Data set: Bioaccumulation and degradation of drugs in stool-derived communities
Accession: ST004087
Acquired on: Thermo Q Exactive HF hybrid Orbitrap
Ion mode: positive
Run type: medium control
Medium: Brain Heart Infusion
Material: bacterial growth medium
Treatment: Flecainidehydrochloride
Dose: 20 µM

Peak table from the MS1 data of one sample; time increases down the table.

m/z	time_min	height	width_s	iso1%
217.118	2.21	8.3e5	3	-
484.313	2.21	7.8e5	2	-
236.059	2.21	5.6e5	3	-
483.287	2.21	5.2e5	2	53
189.123	2.21	4.1e5	4	-
183.076	2.21	4.0e5	3	-
188.139	2.21	3.7e5	2	-
344.182	2.22	2.6e6	2	20
689.435	2.22	2.4e6	3	35
345.221	2.22	1.5e6	3	34
225.124	2.22	1.4e6	5	-
203.129	2.22	1.2e6	2	-
193.097	2.22	7.8e5	2	-
232.168	2.22	7.2e5	4	-
219.098	2.22	6.3e5	4	-
265.652	2.22	4.8e5	2	-
291.134	2.22	4.1e5	2	-
132.572	2.22	4.1e5	2	-
653.339	2.22	3.9e5	4	42
303.211	2.22	3.5e5	4	-
233.103	2.23	1.9e6	2	-
419.232	2.23	1.9e6	3	20
317.182	2.23	1.0e6	3	-
162.076	2.23	8.4e5	3	-
228.123	2.23	7.4e5	2	-
373.245	2.23	3.6e5	4	-
338.182	2.24	2.0e6	3	18
446.054	2.24	4.1e5	2	-
501.054	2.24	3.4e5	2	-
272.124	2.24	3.2e5	2	-
713.067	2.24	3.2e6	2	11
343.188	2.24	2.9e6	2	16
132.066	2.24	2.7e6	3	-
711.070	2.24	2.6e6	3	-
717.061	2.24	1.5e6	2	-
709.073	2.24	1.4e6	2	-
279.098	2.24	1.2e6	2	14
329.150	2.24	1.1e6	2	20
474.235	2.24	8.2e5	2	-
338.050	2.24	6.5e5	2	-
719.058	2.24	5.9e5	2	-
334.140	2.24	5.3e5	2	-
444.057	2.24	4.0e5	2	-
340.047	2.24	3.7e5	2	-
448.050	2.24	3.6e5	3	-
707.075	2.24	3.2e5	2	-
202.082	2.25	2.6e6	2	9
146.081	2.25	1.7e6	2	-
185.056	2.25	1.4e6	2	-
229.083	2.25	7.3e5	2	-
63.790	2.25	5.7e5	2	-
226.118	2.25	4.4e5	2	-
136.076	2.25	4.1e5	4	-
174.076	2.25	3.6e5	2	-
160.108	2.26	2.5e6	3	-
247.108	2.26	2.2e6	2	-
255.300	2.26	1.6e6	2	-
253.030	2.26	1.5e6	2	-
336.192	2.26	1.4e6	3	-
375.191	2.26	1.4e6	2	-
490.276	2.26	1.1e6	4	-
213.087	2.26	8.3e5	2	-
332.127	2.26	7.7e5	2	-
130.050	2.26	6.6e5	4	-
380.218	2.26	3.5e5	2	-
273.192	2.26	1.9e6	2	-
157.108	2.26	1.4e6	2	-
287.172	2.26	1.3e6	3	-
159.124	2.26	1.2e6	2	-
371.193	2.26	7.4e5	2	-
86.909	2.26	6.7e5	2	-
417.217	2.26	6.0e5	4	-
427.207	2.26	5.8e5	2	-
354.144	2.26	5.7e5	3	-
321.156	2.26	5.5e5	2	-
257.150	2.26	5.2e5	4	-
194.129	2.26	4.9e5	2	-
237.135	2.26	4.9e5	2	-
167.118	2.26	4.3e5	1	-
261.127	2.26	3.6e5	2	-
227.139	2.27	4.0e6	2	-
229.064	2.27	3.9e6	2	-
141.102	2.27	3.4e6	2	-
216.098	2.27	3.3e6	3	-
196.097	2.27	2.4e6	2	-
210.101	2.27	1.5e6	2	-
121.084	2.27	1.4e6	2	-
84.912	2.27	1.3e6	3	-
199.071	2.27	1.0e6	4	-
213.160	2.27	6.2e5	5	-
288.156	2.27	6.2e5	4	-
712.414	2.27	5.5e5	3	-
110.072	2.27	4.5e5	2	-
375.203	2.27	3.7e5	2	-
191.085	2.27	3.6e5	2	-
181.108	2.27	3.3e5	2	-
260.143	2.28	4.0e6	2	-
84.081	2.28	2.9e6	2	-
182.985	2.28	9.5e5	3	-
189.113	2.28	7.4e5	2	-
201.123	2.28	5.7e5	2	-
112.896	2.28	4.1e6	3	-
166.687	2.28	2.3e6	1	-
165.488	2.28	2.2e6	1	-
477.238	2.28	1.6e6	3	-
96.310	2.28	1.2e6	2	-
215.139	2.28	1.2e6	2	-
77.039	2.28	1.2e6	1	-
167.058	2.28	1.1e6	2	-
269.126	2.28	1.1e6	2	-
297.133	2.28	9.1e5	2	-
96.312	2.28	8.8e5	2	-
468.246	2.28	5.1e5	2	-
210.129	2.29	4.3e6	2	-
144.081	2.29	4.1e6	2	-
146.060	2.29	3.7e6	2	-
499.199	2.29	3.7e6	3	-
159.092	2.29	3.1e6	1	-
553.335	2.29	2.2e6	7	29
409.187	2.29	1.8e6	1	-
206.095	2.29	1.8e6	1	-
207.113	2.29	1.7e6	2	-
315.931	2.29	1.6e6	2	-
132.081	2.29	1.5e6	2	-
121.078	2.29	1.4e6	3	-
190.086	2.29	1.3e6	2	-
192.096	2.29	1.0e6	1	-
170.060	2.29	1.0e6	1	-
93.070	2.29	1.0e6	1	-
515.194	2.29	1.0e6	2	-
268.202	2.29	8.0e5	1	-
104.063	2.29	6.8e5	1	-
91.055	2.29	3.3e6	2	-
664.192	2.29	3.0e6	1	-
484.044	2.29	2.8e6	1	-
145.108	2.29	1.9e6	3	-
114.893	2.29	1.6e6	2	-
353.138	2.29	1.5e6	1	-
315.182	2.29	1.2e6	2	-
629.246	2.29	6.3e5	2	-
457.196	2.30	4.5e6	2	20
282.049	2.30	3.0e6	3	-
528.994	2.30	2.8e6	2	-
130.065	2.30	2.2e6	3	-
591.290	2.30	1.7e6	5	35
437.216	2.30	1.6e6	3	-
545.118	2.30	1.4e6	2	-
244.093	2.30	1.4e6	3	-
327.958	2.30	1.2e6	2	-
240.145	2.30	1.1e6	1	-
112.051	2.30	1.0e6	2	-
434.247	2.30	7.5e5	3	-
60.499	2.30	7.2e5	2	-
60.500	2.30	5.6e5	2	-
206.886	2.31	4.1e6	2	-
409.921	2.31	3.8e6	2	-
124.923	2.31	2.6e6	2	-
252.046	2.31	2.1e6	4	-
404.135	2.31	2.0e6	3	-
100.076	2.31	2.0e6	3	-
411.919	2.31	1.1e6	2	-
146.165	2.31	9.3e5	3	-
208.884	2.31	8.1e5	2	-
290.847	2.31	4.4e6	2	-
293.973	2.31	2.2e6	2	-
114.092	2.31	1.6e6	6	-
471.201	2.31	1.4e6	3	-
292.845	2.31	1.4e6	2	-
201.089	2.31	1.3e6	5	-
302.150	2.31	1.2e6	3	-
331.117	2.31	1.2e6	2	-
394.209	2.31	8.7e5	2	-
79.990	2.31	7.4e5	4	-
314.207	2.31	6.2e5	2	-
441.234	2.31	5.7e5	3	-
400.263	2.31	5.7e5	3	-
375.937	2.32	4.6e6	2	-
433.245	2.32	2.2e6	3	-
427.219	2.32	1.7e6	3	-
461.026	2.32	1.7e6	2	-
459.898	2.32	1.4e6	2	-
465.174	2.32	1.3e6	2	-
249.127	2.32	9.6e5	3	-
543.859	2.32	8.3e5	2	-
379.062	2.32	7.6e5	2	-
403.149	2.32	7.1e5	2	-
587.319	2.32	6.8e5	3	-
488.097	2.32	6.7e5	2	-
75.032	2.32	4.8e5	3	-
173.129	2.33	2.9e6	2	-
377.935	2.33	1.3e6	2	-
301.095	2.33	1.2e6	5	-
345.185	2.33	1.1e6	2	-
294.228	2.33	8.5e5	2	-
602.366	2.33	7.9e5	3	-
463.255	2.33	6.3e5	4	-
442.266	2.33	5.7e5	4	-
104.936	2.33	3.8e5	2	-
87.094	2.33	1.6e6	2	-
469.189	2.33	9.0e5	3	-
265.112	2.34	3.7e6	3	-
524.308	2.34	2.3e6	3	24
132.528	2.34	2.0e6	2	-
242.161	2.34	2.0e6	2	-
131.678	2.34	1.9e6	1	-
195.161	2.34	1.8e6	2	-
431.232	2.34	1.5e6	3	-
334.179	2.34	9.3e5	3	-
209.129	2.35	3.2e6	2	-
295.165	2.35	3.1e6	3	13
305.067	2.35	1.8e6	2	-
300.042	2.35	1.8e6	2	-
391.208	2.35	1.2e6	1	-
227.152	2.35	1.0e6	3	-
548.307	2.35	9.1e5	2	-
728.408	2.35	7.8e5	4	-
264.111	2.35	7.3e5	2	-
669.394	2.35	5.5e5	2	-
330.166	2.35	3.9e6	5	-
203.223	2.35	3.1e6	3	-
196.097	2.35	2.3e6	2	-
618.259	2.35	1.4e6	2	-
332.218	2.35	1.4e6	4	-
230.152	2.35	1.4e6	2	-
227.139	2.35	1.3e6	2	-
359.229	2.35	1.2e6	3	-
569.770	2.35	8.5e5	2	-
125.071	2.35	6.7e5	2	-
104.107	2.35	4.8e5	3	-
489.271	2.35	4.6e5	2	-
550.793	2.36	1.6e6	3	59
360.192	2.36	1.6e6	2	-
631.346	2.36	1.2e6	2	-
146.165	2.36	1.0e6	2	-
600.246	2.36	8.2e5	2	-
626.306	2.36	5.3e5	2	-
144.102	2.37	3.2e6	2	-
588.351	2.37	1.8e6	2	-
233.044	2.37	1.8e6	2	-
368.122	2.37	1.8e6	3	-
711.360	2.37	1.1e6	2	122
370.174	2.37	9.4e5	7	-
397.185	2.37	9.1e5	2	-
384.189	2.37	8.0e5	2	-
669.301	2.37	7.2e5	2	-
88.113	2.37	5.9e5	3	-
333.121	2.37	5.8e5	3	-
425.276	2.37	4.3e5	2	-
182.081	2.37	3.3e6	2	-
360.132	2.37	3.1e6	2	-
212.139	2.37	2.6e6	2	-
461.261	2.37	2.2e6	3	19
356.158	2.37	2.0e6	2	-
160.097	2.37	1.6e6	2	-
270.156	2.37	1.6e6	3	-
765.487	2.37	9.7e5	2	-
102.092	2.37	6.8e5	2	-
213.123	2.37	6.6e5	2	-
577.275	2.37	6.5e5	2	-
379.208	2.37	6.3e5	2	-
197.129	2.37	4.6e5	2	-
456.282	2.37	4.5e5	2	-
313.128	2.38	4.2e6	2	-
838.446	2.38	3.5e6	2	53
320.164	2.38	2.9e6	2	-
399.260	2.38	2.1e6	8	-
617.329	2.38	2.0e6	2	-
104.071	2.38	2.0e6	4	-
358.120	2.38	1.6e6	2	-
689.434	2.38	1.0e6	2	-
242.114	2.38	8.5e5	2	-
286.140	2.38	7.9e5	2	-
80.050	2.38	6.4e5	2	-
275.171	2.39	4.0e6	1	-
132.110	2.39	3.7e6	5	-
326.208	2.39	3.6e6	4	-
346.234	2.39	3.2e6	2	-
318.202	2.39	2.3e6	3	-
859.396	2.39	1.2e6	1	-
547.297	2.39	1.1e6	5	-
221.092	2.39	1.0e6	1	-
673.295	2.39	9.2e5	2	-
553.298	2.39	3.0e6	2	-
117.725	2.39	2.2e6	3	-
443.286	2.40	3.1e6	2	-
821.440	2.40	2.8e6	2	-
257.148	2.40	2.7e6	3	-
187.108	2.40	1.0e6	3	-
198.124	2.40	1.4e6	3	-
200.164	2.40	9.0e5	8	-
140.068	2.41	2.1e6	3	-
97.076	2.41	1.8e6	2	-
527.319	2.41	1.5e6	3	-
62.061	2.42	3.7e6	2	-
70.066	2.42	2.6e6	3	-
402.271	2.42	2.3e6	2	-
199.189	2.42	1.3e6	2	-
116.090	2.42	4.4e6	2	-
292.165	2.42	3.7e6	2	-
326.148	2.42	3.4e6	3	-
181.097	2.42	2.8e6	2	-
614.305	2.42	2.2e6	2	-
673.296	2.42	1.7e6	2	-
600.247	2.43	3.9e6	2	-
805.392	2.43	2.7e6	2	-
300.192	2.43	2.2e6	4	-
243.109	2.43	1.8e6	2	-
64.038	2.43	1.2e6	2	-
366.203	2.43	1.2e6	2	-
284.197	2.43	1.2e6	2	-
81.150	2.43	9.0e5	1	-
171.149	2.43	5.7e5	5	-
102.055	2.44	4.3e6	3	-
747.338	2.44	3.1e6	2	-
276.134	2.44	3.0e6	2	-
224.139	2.44	2.3e6	2	-
553.334	2.44	2.2e6	3	-
146.081	2.44	2.1e6	2	-
320.162	2.44	1.8e6	2	-
510.329	2.44	1.8e6	2	-
518.265	2.44	1.8e6	3	-
389.240	2.44	1.5e6	2	-
450.245	2.44	1.4e6	2	-
254.161	2.44	1.3e6	2	-
100.076	2.44	1.3e6	3	-
486.293	2.44	1.1e6	2	-
345.213	2.44	9.0e5	2	-
477.246	2.44	4.4e5	2	-
330.214	2.44	3.7e5	4	-
242.114	2.45	2.1e6	3	-
87.027	2.45	1.9e6	2	-
221.092	2.45	1.8e6	2	-
417.213	2.45	1.8e6	2	-
141.082	2.45	1.8e6	2	-
61.011	2.45	1.2e6	2	-
429.271	2.45	1.0e6	4	-
401.287	2.45	9.9e5	2	-
241.155	2.45	9.0e5	3	-
314.208	2.45	8.2e5	2	-
148.043	2.45	8.0e5	2	-
112.103	2.45	6.8e5	2	-
353.029	2.45	6.2e5	2	-
736.430	2.45	6.2e5	2	115
473.298	2.45	5.7e5	2	-
364.189	2.45	5.1e5	2	-
235.119	2.45	4.9e5	4	-
657.247	2.45	4.6e5	2	-
619.291	2.45	4.7e6	3	34
195.161	2.45	2.7e6	2	-
796.365	2.45	1.9e6	2	43
306.147	2.45	1.3e6	2	-
166.053	2.45	6.8e5	2	-
795.425	2.45	5.5e5	2	-
444.282	2.45	5.1e5	2	-
540.309	2.45	3.8e5	4	-
205.097	2.45	3.2e5	3	-
126.103	2.46	1.1e6	2	-
217.118	2.46	7.4e5	3	-
359.229	2.46	7.1e5	3	-
88.112	2.46	6.2e5	5	-
382.245	2.46	5.1e5	3	-
313.144	2.46	4.3e5	8	-
300.202	2.46	3.9e5	3	-
375.213	2.46	3.6e5	3	-
413.251	2.46	3.4e5	2	-
185.092	2.46	3.2e5	2	-
72.488	2.47	2.5e6	2	-
274.176	2.47	1.7e6	2	-
72.489	2.47	1.5e6	2	-
157.097	2.47	1.5e6	2	-
84.081	2.47	1.3e6	3	-
155.082	2.47	1.2e6	2	-
163.098	2.47	9.9e5	2	-
201.123	2.47	7.8e5	2	-
163.102	2.47	7.6e5	2	-
72.600	2.47	7.1e5	2	-
263.172	2.47	5.9e5	2	-
189.087	2.47	5.5e5	2	-
72.601	2.47	4.6e5	2	-
130.050	2.47	4.4e5	3	-
84.266	2.47	4.1e5	3	-
866.535	2.47	3.5e5	2	-
378.203	2.47	3.5e6	3	24
330.203	2.47	2.0e6	3	16
86.060	2.47	1.9e6	3	-
472.277	2.47	1.8e6	2	26
270.156	2.47	1.6e6	3	12
357.213	2.47	1.3e6	3	-
449.239	2.47	1.3e6	3	-
470.297	2.47	1.3e6	4	-
698.409	2.47	1.1e6	3	48
103.087	2.47	1.1e6	2	-
365.192	2.47	9.7e5	3	-
289.139	2.47	8.9e5	2	-
158.081	2.47	8.1e5	2	-
415.255	2.47	6.6e5	4	-
218.102	2.47	6.3e5	3	-
447.227	2.47	5.8e5	3	-
254.114	2.47	5.3e5	3	-
182.985	2.47	5.0e5	2	-
